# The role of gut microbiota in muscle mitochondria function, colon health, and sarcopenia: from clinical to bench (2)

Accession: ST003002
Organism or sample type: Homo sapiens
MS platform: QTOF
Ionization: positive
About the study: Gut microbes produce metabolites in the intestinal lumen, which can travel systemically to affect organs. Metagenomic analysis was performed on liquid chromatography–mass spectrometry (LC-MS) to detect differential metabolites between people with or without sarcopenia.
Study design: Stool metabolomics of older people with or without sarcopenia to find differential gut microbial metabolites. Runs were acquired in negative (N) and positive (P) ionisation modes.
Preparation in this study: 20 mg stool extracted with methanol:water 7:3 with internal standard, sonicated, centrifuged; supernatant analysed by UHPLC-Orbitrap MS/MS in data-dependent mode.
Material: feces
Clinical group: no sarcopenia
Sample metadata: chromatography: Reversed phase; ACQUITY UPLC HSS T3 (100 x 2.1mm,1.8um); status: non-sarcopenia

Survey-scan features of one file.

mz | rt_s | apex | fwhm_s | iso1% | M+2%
459.3 | 203 | 1.4e3 | 3 | - | -
490.3 | 203 | 7.4e2 | 3 | - | -
480.2 | 203 | 5.2e2 | 7 | - | -
100.1 | 203 | 3.9e2 | 4 | - | -
245.2 | 204 | 4.5e2 | 2 | - | -
305.2 | 204 | 3.1e2 | 2 | - | -
209.1 | 204 | 6.5e2 | 5 | - | -
195.1 | 204 | 2.7e2 | 3 | - | -
374.2 | 205 | 4.0e2 | 2 | - | -
321.1 | 205 | 3.8e2 | 2 | - | -
440.3 | 205 | 6.4e2 | 3 | - | -
211.1 | 205 | 5.1e2 | 5 | - | -
494.2 | 205 | 3.7e2 | 2 | - | -
281.1 | 205 | 3.0e2 | 4 | - | -
183.1 | 206 | 7.5e2 | 5 | - | -
115.1 | 206 | 4.0e2 | 2 | - | -
302.2 | 206 | 3.8e2 | 2 | - | -
81.0 | 206 | 2.9e2 | 2 | - | -
253.1 | 206 | 2.7e2 | 2 | - | -
165.1 | 206 | 5.6e2 | 19 | - | -
223.1 | 206 | 4.6e2 | 30 | - | -
314.2 | 206 | 4.4e2 | 2 | - | -
555.3 | 207 | 1.9e3 | 3 | 24 | -
604.4 | 207 | 1.9e3 | 3 | 28 | -
232.1 | 207 | 1.2e3 | 2 | - | -
609.3 | 207 | 1.1e3 | 3 | - | -
425.2 | 207 | 5.4e2 | 2 | - | -
241.1 | 207 | 3.1e2 | 4 | - | -
254.1 | 207 | 1.2e3 | 2 | - | -
543.3 | 208 | 1.5e3 | 2 | - | -
141.0 | 208 | 3.8e2 | 24 | - | -
521.3 | 209 | 1.5e3 | 3 | - | -
95.1 | 209 | 3.4e2 | 5 | - | -
71.0 | 209 | 3.1e2 | 5 | - | -
81.1 | 209 | 4.3e2 | 2 | - | -
495.3 | 210 | 9.9e2 | 5 | 30 | -
206.1 | 210 | 5.3e2 | 3 | - | -
126.1 | 210 | 4.4e2 | 3 | - | -
494.2 | 210 | 3.7e2 | 4 | - | -
177.9 | 210 | 2.9e2 | 3 | - | -
352.2 | 210 | 6.6e2 | 7 | - | -
357.2 | 210 | 5.6e2 | 5 | - | -
81.1 | 210 | 5.4e2 | 2 | - | -
503.3 | 211 | 1.3e3 | 2 | - | -
283.1 | 211 | 4.5e2 | 16 | - | -
181.1 | 211 | 3.6e2 | 3 | - | -
249.1 | 211 | 1.5e3 | 5 | - | -
106.5 | 211 | 1.2e3 | 3 | - | -
227.1 | 211 | 1.2e3 | 9 | - | -
534.3 | 211 | 7.9e2 | 3 | - | -
211.1 | 211 | 6.5e2 | 5 | - | -
170.1 | 211 | 5.6e2 | 2 | - | -
539.3 | 211 | 4.5e2 | 2 | - | -
107.1 | 211 | 3.4e2 | 4 | - | -
245.2 | 212 | 1.1e3 | 4 | - | -
421.1 | 212 | 7.1e2 | 2 | - | -
271.0 | 212 | 6.6e2 | 3 | - | -
305.0 | 212 | 5.3e2 | 3 | - | -
132.0 | 212 | 5.0e2 | 5 | - | -
290.0 | 212 | 4.9e2 | 3 | - | -
91.1 | 212 | 4.3e2 | 7 | - | -
309.1 | 212 | 3.1e2 | 5 | - | -
754.4 | 212 | 3.0e2 | 2 | - | -
291.1 | 212 | 2.4e2 | 2 | - | -
128.0 | 212 | 1.7e3 | 3 | 17 | -
225.1 | 212 | 1.0e3 | 12 | - | -
267.1 | 212 | 7.6e2 | 17 | - | -
265.1 | 212 | 7.2e2 | 11 | - | -
241.1 | 212 | 5.1e2 | 13 | - | -
269.1 | 212 | 4.4e2 | 26 | - | -
283.2 | 212 | 4.3e2 | 18 | - | -
253.1 | 213 | 3.0e2 | 5 | - | -
209.1 | 213 | 1.3e3 | 5 | - | -
653.3 | 213 | 1.2e3 | 2 | - | -
167.1 | 213 | 8.8e2 | 17 | - | -
124.1 | 213 | 8.3e2 | 3 | - | -
153.1 | 213 | 4.0e2 | 13 | - | -
195.1 | 213 | 3.5e2 | 4 | - | -
93.1 | 213 | 3.4e2 | 21 | - | -
125.1 | 213 | 2.5e2 | 3 | - | -
439.2 | 214 | 9.6e2 | 3 | - | -
334.2 | 214 | 6.7e2 | 3 | - | -
435.2 | 214 | 5.2e2 | 3 | - | -
253.1 | 214 | 5.2e2 | 6 | - | -
199.1 | 214 | 3.6e2 | 3 | - | -
79.1 | 214 | 3.2e2 | 8 | - | -
415.2 | 214 | 1.1e3 | 3 | - | -
277.1 | 214 | 6.8e2 | 2 | - | -
344.3 | 214 | 6.1e2 | 7 | - | -
437.2 | 214 | 5.6e2 | 3 | - | -
405.1 | 214 | 4.6e2 | 2 | - | -
211.1 | 214 | 4.6e2 | 7 | - | -
127.1 | 214 | 2.9e2 | 14 | - | -
587.3 | 215 | 9.5e2 | 3 | - | -
263.0 | 215 | 3.6e2 | 8 | - | -
269.2 | 216 | 7.4e2 | 3 | - | -
565.3 | 216 | 1.8e3 | 3 | 28 | 18
281.1 | 217 | 7.7e2 | 23 | - | -
798.5 | 217 | 7.0e2 | 5 | - | -
475.3 | 217 | 4.6e2 | 2 | - | -
212.1 | 217 | 4.3e2 | 3 | - | -
803.4 | 217 | 3.5e2 | 3 | - | -
177.9 | 217 | 3.1e2 | 5 | - | -
453.3 | 217 | 8.8e2 | 2 | - | -
365.1 | 217 | 7.0e2 | 3 | - | -
225.1 | 217 | 5.9e2 | 26 | - | -
241.1 | 217 | 5.0e2 | 10 | - | -
126.1 | 217 | 3.6e2 | 3 | - | -
547.3 | 218 | 8.7e2 | 3 | - | -
181.1 | 218 | 5.7e2 | 8 | - | -
301.1 | 218 | 5.0e2 | 2 | - | -
578.3 | 218 | 3.9e2 | 2 | - | -
211.1 | 218 | 3.7e2 | 4 | - | -
160.0 | 218 | 3.5e2 | 6 | - | -
194.1 | 219 | 5.4e2 | 2 | - | -
113.1 | 219 | 4.7e2 | 29 | - | -
265.1 | 219 | 3.9e2 | 11 | - | -
91.0 | 219 | 3.5e2 | 2 | - | -
151.1 | 219 | 2.9e2 | 2 | - | -
697.4 | 219 | 1.2e3 | 2 | - | -
355.1 | 219 | 1.2e3 | 3 | - | -
209.1 | 219 | 1.2e3 | 3 | - | -
167.1 | 219 | 9.8e2 | 13 | - | -
350.1 | 219 | 9.5e2 | 3 | - | -
239.1 | 219 | 8.1e2 | 30 | - | -
270.2 | 219 | 7.7e2 | 3 | - | -
209.1 | 219 | 7.3e2 | 19 | - | -
123.0 | 219 | 5.8e2 | 4 | - | -
369.2 | 219 | 4.7e2 | 17 | - | -
253.1 | 219 | 3.9e2 | 4 | - | -
199.1 | 219 | 3.3e2 | 8 | - | -
223.1 | 220 | 7.2e2 | 22 | - | -
207.1 | 220 | 6.1e2 | 31 | - | -
125.1 | 220 | 6.1e2 | 5 | - | -
241.1 | 220 | 5.3e2 | 21 | - | -
109.1 | 220 | 4.4e2 | 30 | - | -
149.1 | 220 | 4.4e2 | 2 | - | -
127.1 | 220 | 4.0e2 | 3 | - | -
124.1 | 220 | 4.0e2 | 3 | - | -
182.1 | 220 | 1.9e3 | 3 | - | -
164.1 | 220 | 1.1e3 | 3 | - | -
361.2 | 220 | 7.0e2 | 5 | - | -
221.1 | 220 | 6.7e2 | 25 | - | -
205.0 | 220 | 5.7e2 | 2 | - | -
435.2 | 220 | 3.7e2 | 7 | - | -
155.1 | 220 | 3.4e2 | 7 | - | -
256.2 | 220 | 3.0e2 | 3 | - | -
214.1 | 221 | 7.8e2 | 3 | - | -
847.4 | 221 | 7.0e2 | 5 | - | -
631.3 | 221 | 6.3e2 | 4 | - | -
335.2 | 221 | 4.1e2 | 2 | - | -
205.1 | 221 | 3.5e2 | 6 | - | -
136.1 | 221 | 3.0e2 | 3 | - | -
842.5 | 221 | 1.5e3 | 4 | 35 | -
338.2 | 221 | 9.0e2 | 2 | 38 | -
327.2 | 221 | 6.8e2 | 3 | - | -
335.7 | 221 | 5.7e2 | 2 | - | -
432.7 | 221 | 5.4e2 | 4 | - | -
77.0 | 221 | 3.0e2 | 4 | - | -
179.1 | 222 | 5.4e2 | 21 | - | -
211.1 | 222 | 1.3e3 | 4 | - | -
81.1 | 222 | 5.4e2 | 4 | - | -
251.1 | 222 | 4.8e2 | 30 | - | -
193.1 | 222 | 3.4e2 | 4 | - | -
151.1 | 222 | 3.2e2 | 6 | - | -
295.1 | 222 | 3.1e2 | 4 | - | -
137.0 | 222 | 2.7e2 | 4 | - | -
130.2 | 222 | 2.5e2 | 6 | - | -
609.3 | 223 | 1.8e3 | 3 | 29 | -
326.2 | 223 | 6.0e2 | 2 | - | -
430.3 | 223 | 4.4e2 | 5 | - | -
318.2 | 224 | 7.7e2 | 4 | - | -
81.0 | 224 | 5.2e2 | 6 | - | -
141.0 | 224 | 3.3e2 | 5 | - | -
169.1 | 224 | 2.3e2 | 6 | - | -
479.2 | 224 | 3.9e2 | 2 | - | -
263.0 | 224 | 3.9e2 | 18 | - | -
323.2 | 224 | 3.3e2 | 6 | - | -
736.4 | 225 | 1.7e3 | 3 | 30 | -
159.0 | 225 | 1.3e3 | 25 | - | -
741.4 | 225 | 7.8e2 | 3 | - | -
95.1 | 225 | 4.5e2 | 15 | - | -
263.1 | 225 | 3.9e2 | 17 | - | -
265.1 | 225 | 3.5e2 | 10 | - | -
137.0 | 225 | 3.3e2 | 5 | - | -
454.8 | 225 | 1.9e3 | 4 | - | -
452.3 | 225 | 1.8e3 | 4 | - | -
337.2 | 225 | 1.0e3 | 5 | - | -
455.3 | 225 | 7.5e2 | 5 | - | -
443.8 | 225 | 6.4e2 | 4 | - | -
446.3 | 225 | 6.3e2 | 4 | - | -
444.3 | 225 | 3.5e2 | 2 | - | -
891.5 | 226 | 1.3e3 | 4 | 38 | -
452.8 | 226 | 7.2e2 | 5 | - | -
457.2 | 226 | 7.2e2 | 4 | - | -
353.2 | 226 | 5.4e2 | 3 | - | -
279.2 | 226 | 4.4e2 | 2 | - | -
172.1 | 226 | 4.0e2 | 10 | - | -
347.2 | 226 | 3.6e2 | 6 | - | -
183.1 | 226 | 3.3e2 | 6 | - | -
283.1 | 226 | 3.3e2 | 2 | - | -
297.2 | 226 | 3.1e2 | 5 | - | -
457.7 | 226 | 2.9e2 | 3 | - | -
333.1 | 226 | 1.0e3 | 3 | - | -
293.1 | 226 | 7.0e2 | 4 | - | -
311.1 | 226 | 5.5e2 | 5 | - | -
349.2 | 227 | 1.3e3 | 2 | - | -
358.2 | 227 | 7.4e2 | 3 | - | -
346.7 | 227 | 6.9e2 | 2 | - | -
251.2 | 227 | 5.3e2 | 3 | - | -
368.2 | 227 | 3.9e2 | 2 | - | -
339.0 | 227 | 3.6e2 | 19 | - | -
355.2 | 227 | 1.2e3 | 2 | - | -
349.7 | 227 | 5.0e2 | 2 | - | -
53.0 | 227 | 3.0e2 | 4 | - | -
107.1 | 227 | 2.5e2 | 5 | - | -
288.1 | 228 | 8.4e2 | 3 | - | -
100.1 | 228 | 5.5e2 | 4 | - | -
303.2 | 228 | 4.8e2 | 19 | - | -
108.0 | 228 | 2.8e2 | 8 | - | -
227.1 | 228 | 7.7e2 | 14 | - | -
197.1 | 228 | 5.9e2 | 17 | - | -
487.8 | 228 | 3.4e2 | 4 | - | -
466.3 | 229 | 5.3e2 | 4 | - | -
335.2 | 229 | 4.3e2 | 6 | - | -
935.5 | 229 | 2.1e3 | 4 | 34 | -
477.3 | 229 | 2.0e3 | 4 | - | -
474.8 | 229 | 1.8e3 | 4 | - | -
337.7 | 229 | 1.4e3 | 2 | - | -
653.3 | 229 | 1.3e3 | 3 | - | -
465.8 | 229 | 1.1e3 | 4 | - | -
468.8 | 229 | 4.4e2 | 3 | - | -
211.1 | 229 | 3.5e2 | 5 | - | -
485.3 | 229 | 3.2e2 | 2 | - | -
479.2 | 230 | 1.5e3 | 4 | - | -
340.2 | 230 | 1.4e3 | 3 | - | -
780.5 | 230 | 1.1e3 | 3 | - | -
329.2 | 230 | 1.1e3 | 2 | - | -
484.8 | 230 | 6.4e2 | 4 | - | -
479.7 | 230 | 6.2e2 | 4 | - | -
401.7 | 230 | 6.1e2 | 2 | - | -
785.4 | 230 | 4.9e2 | 2 | - | -
155.1 | 230 | 4.5e2 | 19 | - | -
338.2 | 230 | 4.4e2 | 4 | - | -
487.2 | 230 | 4.1e2 | 5 | - | -
427.2 | 230 | 2.1e3 | 3 | 22 | -
468.3 | 230 | 7.9e2 | 5 | - | -
323.2 | 230 | 3.4e2 | 8 | - | -
81.1 | 231 | 4.6e2 | 6 | - | -
183.1 | 231 | 2.7e2 | 7 | - | -
352.2 | 231 | 5.1e2 | 4 | - | -
70.0 | 231 | 3.7e2 | 14 | - | -
509.8 | 232 | 5.6e2 | 4 | - | -
167.1 | 232 | 4.3e2 | 4 | - | -
109.1 | 232 | 3.8e2 | 13 | - | -
369.2 | 232 | 3.2e2 | 6 | - | -
382.2 | 232 | 1.8e3 | 3 | - | -
377.7 | 232 | 1.0e3 | 3 | - | -
380.2 | 232 | 1.0e3 | 3 | - | -
368.7 | 232 | 9.4e2 | 3 | - | -
382.7 | 232 | 6.3e2 | 2 | - | -
387.7 | 232 | 4.5e2 | 2 | - | -
390.2 | 232 | 3.7e2 | 2 | - | -
160.0 | 232 | 3.6e2 | 14 | - | -
501.8 | 233 | 1.2e3 | 5 | - | -
81.1 | 233 | 3.8e2 | 5 | - | -
487.8 | 233 | 2.0e3 | 4 | - | -
506.8 | 233 | 1.5e3 | 4 | - | -
490.3 | 233 | 1.2e3 | 4 | - | -
488.3 | 233 | 8.3e2 | 3 | - | -
509.2 | 233 | 6.5e2 | 5 | - | -
291.1 | 233 | 6.1e2 | 3 | - | -
507.3 | 233 | 5.5e2 | 3 | - | -
269.1 | 233 | 4.6e2 | 5 | - | -
479.3 | 233 | 4.3e2 | 3 | - | -
158.0 | 233 | 3.4e2 | 7 | - | -
141.0 | 233 | 2.9e2 | 10 | - | -
490.8 | 234 | 6.8e2 | 4 | - | -
259.2 | 234 | 6.8e2 | 6 | - | -
273.1 | 234 | 5.3e2 | 2 | - | -
236.1 | 234 | 4.8e2 | 3 | - | -
995.5 | 234 | 4.4e2 | 3 | - | -
297.2 | 234 | 3.0e2 | 6 | - | -
824.5 | 234 | 8.1e2 | 2 | - | -
421.3 | 234 | 4.8e2 | 2 | - | -
692.4 | 235 | 2.2e3 | 3 | 29 | -
717.4 | 235 | 1.8e3 | 3 | 24 | -
348.7 | 235 | 1.0e3 | 3 | - | -
697.4 | 235 | 9.6e2 | 4 | 41 | -
423.2 | 235 | 9.6e2 | 3 | - | -
249.1 | 235 | 9.5e2 | 3 | - | -
360.2 | 235 | 7.6e2 | 5 | - | -
357.7 | 235 | 6.2e2 | 2 | - | -
423.7 | 235 | 5.0e2 | 2 | - | -
95.0 | 235 | 4.8e2 | 37 | - | -
421.2 | 235 | 4.4e2 | 4 | - | -
333.1 | 235 | 3.9e2 | 2 | - | -
172.1 | 235 | 3.3e2 | 6 | - | -
362.2 | 235 | 1.5e3 | 3 | - | -
351.1 | 235 | 1.2e3 | 3 | - | -
149.1 | 235 | 8.0e2 | 3 | - | -
223.1 | 235 | 5.3e2 | 7 | - | -
359.2 | 235 | 4.8e2 | 2 | - | -
399.2 | 235 | 4.5e2 | 3 | - | -
359.2 | 235 | 4.4e2 | 2 | - | -
211.1 | 235 | 4.3e2 | 2 | - | -
91.1 | 235 | 3.8e2 | 6 | - | -
179.1 | 235 | 3.1e2 | 6 | - | -
279.2 | 235 | 3.0e2 | 11 | - | -
123.0 | 236 | 1.1e3 | 4 | - | -
371.1 | 236 | 1.1e3 | 3 | - | -
165.1 | 236 | 9.5e2 | 4 | - | -
295.2 | 236 | 5.3e2 | 15 | - | -
562.8 | 236 | 5.2e2 | 2 | - | -
89.1 | 236 | 5.2e2 | 8 | - | -
253.1 | 236 | 4.4e2 | 12 | - | -
297.2 | 236 | 4.3e2 | 6 | - | -
311.1 | 236 | 3.7e2 | 5 | - | -
287.0 | 236 | 3.7e2 | 2 | - | -
113.1 | 236 | 3.4e2 | 4 | - | -
339.2 | 236 | 3.2e2 | 5 | - | -
183.1 | 236 | 6.5e2 | 28 | - | -
1039.5 | 236 | 5.9e2 | 3 | - | -
81.1 | 236 | 5.7e2 | 3 | - | -
228.1 | 236 | 5.5e2 | 15 | - | -
246.0 | 236 | 5.1e2 | 2 | - | -
326.2 | 236 | 3.6e2 | 5 | - | -
199.1 | 236 | 2.8e2 | 8 | - | -
265.1 | 236 | 2.8e2 | 3 | - | -
177.9 | 236 | 2.5e2 | 3 | - | -
399.7 | 237 | 1.8e3 | 2 | - | -
528.8 | 237 | 1.8e3 | 4 | - | -
393.2 | 237 | 1.5e3 | 2 | - | -
531.3 | 237 | 1.5e3 | 3 | 27 | -
801.4 | 237 | 1.4e3 | 2 | - | -
205.0 | 237 | 1.4e3 | 3 | - | -
390.7 | 237 | 1.3e3 | 2 | - | -
510.3 | 237 | 1.0e3 | 4 | - | -
404.7 | 237 | 1.0e3 | 2 | - | -
512.8 | 237 | 7.8e2 | 4 | - | -
412.2 | 237 | 7.1e2 | 3 | - | -
229.2 | 237 | 6.6e2 | 3 | - | -
331.1 | 237 | 6.6e2 | 5 | - | -
211.0 | 237 | 6.5e2 | 3 | - | -
391.2 | 237 | 6.5e2 | 2 | - | -
531.8 | 237 | 6.4e2 | 5 | - | -
265.0 | 237 | 6.2e2 | 3 | - | -
137.0 | 237 | 5.7e2 | 6 | - | -
95.1 | 237 | 4.3e2 | 7 | - | -
237.1 | 237 | 3.4e2 | 2 | - | -
321.2 | 237 | 2.9e2 | 2 | - | -
509.8 | 237 | 2.0e3 | 4 | 20 | -
512.3 | 237 | 1.8e3 | 3 | - | -
529.3 | 237 | 1.0e3 | 3 | - | -
409.7 | 237 | 7.8e2 | 2 | - | -
393.7 | 237 | 5.1e2 | 2 | - | -
167.1 | 237 | 4.9e2 | 9 | - | -
410.2 | 237 | 4.5e2 | 2 | - | -
281.2 | 237 | 4.0e2 | 21 | - | -
125.1 | 237 | 3.6e2 | 12 | - | -
255.2 | 237 | 3.2e2 | 7 | - | -
319.2 | 237 | 3.1e2 | 5 | - | -
123.1 | 237 | 3.0e2 | 4 | - | -
165.1 | 237 | 2.9e2 | 4 | - | -
163.1 | 238 | 2.5e2 | 5 | - | -
741.4 | 238 | 1.7e3 | 1 | 59 | -
443.3 | 238 | 5.4e2 | 2 | - | -
445.7 | 238 | 3.5e2 | 2 | - | -
868.5 | 239 | 5.5e2 | 2 | - | -
381.7 | 239 | 2.0e3 | 3 | - | -
382.2 | 239 | 8.6e2 | 3 | - | -
379.8 | 239 | 6.6e2 | 2 | - | -
370.7 | 239 | 6.5e2 | 2 | - | -
373.2 | 239 | 6.1e2 | 2 | - | -
736.4 | 239 | 1.2e3 | 3 | - | -
761.4 | 239 | 9.7e2 | 2 | - | -
384.2 | 239 | 9.4e2 | 3 | - | -
534.8 | 239 | 7.1e2 | 4 | - | -
553.3 | 240 | 1.6e3 | 4 | 28 | -
534.3 | 240 | 1.5e3 | 4 | - | -
532.3 | 240 | 1.4e3 | 3 | - | -
551.3 | 240 | 1.4e3 | 4 | - | -
202.1 | 240 | 9.7e2 | 3 | - | -
1083.6 | 240 | 8.0e2 | 3 | 59 | -
523.3 | 240 | 5.7e2 | 2 | - | -
89.1 | 240 | 3.3e2 | 7 | - | -
362.2 | 240 | 1.2e3 | 5 | 23 | -
192.1 | 240 | 8.4e2 | 4 | - | -
383.1 | 240 | 7.8e2 | 4 | - | -
553.8 | 240 | 7.3e2 | 4 | - | -
494.2 | 240 | 7.0e2 | 3 | - | -
329.1 | 240 | 6.6e2 | 4 | - | -
307.2 | 240 | 6.1e2 | 3 | - | -
424.2 | 241 | 1.0e3 | 2 | - | -
421.8 | 241 | 9.9e2 | 3 | - | -
426.2 | 241 | 9.5e2 | 3 | - | -
369.1 | 241 | 9.0e2 | 3 | - | -
845.4 | 241 | 8.8e2 | 3 | - | -
412.7 | 241 | 5.9e2 | 2 | - | -
431.7 | 241 | 4.8e2 | 2 | - | -
